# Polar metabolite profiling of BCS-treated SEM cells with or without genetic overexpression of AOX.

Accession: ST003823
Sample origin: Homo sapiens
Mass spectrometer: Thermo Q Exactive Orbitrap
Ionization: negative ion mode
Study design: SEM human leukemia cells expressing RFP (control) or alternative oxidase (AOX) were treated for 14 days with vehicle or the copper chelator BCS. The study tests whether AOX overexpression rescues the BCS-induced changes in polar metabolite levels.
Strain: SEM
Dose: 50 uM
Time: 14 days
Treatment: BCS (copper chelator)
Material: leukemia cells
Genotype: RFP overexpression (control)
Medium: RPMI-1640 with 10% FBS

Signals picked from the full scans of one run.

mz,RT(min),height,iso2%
91.022,0.17,2.1e6,-
91.022,0.67,2.3e6,-
94.980,0.69,1.7e6,-
91.022,0.93,2.1e6,-
94.981,1.36,1.8e6,-
91.022,1.41,2.0e6,-
885.555,1.77,7.9e6,19
788.550,1.77,4.6e6,12
339.200,1.77,4.5e6,3
654.304,1.77,2.8e6,6
325.184,1.79,2.0e7,5
311.169,1.80,2.9e7,4
766.545,1.80,2.4e6,-
297.153,1.82,1.5e7,4
283.264,1.82,7.8e6,-
265.029,1.84,1.5e6,-
242.013,1.85,1.8e7,5
255.233,1.85,9.4e6,-
227.021,1.85,6.5e6,-
364.987,1.85,4.6e6,-
228.013,1.85,2.9e6,-
349.009,1.85,2.8e6,-
352.970,1.85,2.1e6,-
276.987,1.85,1.4e6,-
284.268,1.85,1.4e6,-
333.014,1.87,4.1e7,10
153.997,1.87,4.0e7,-
350.975,1.87,2.6e7,-
848.009,1.87,7.4e6,18
152.989,1.87,6.2e6,-
180.012,1.87,1.6e6,-
379.007,1.89,3.0e8,8
422.996,1.89,2.8e8,8
226.018,1.89,6.3e7,-
306.985,1.89,2.4e7,9
347.034,1.89,4.4e6,-
454.968,1.89,4.1e6,21
332.006,1.89,3.4e6,-
847.006,1.90,1.9e7,-
169.992,1.90,2.0e6,-
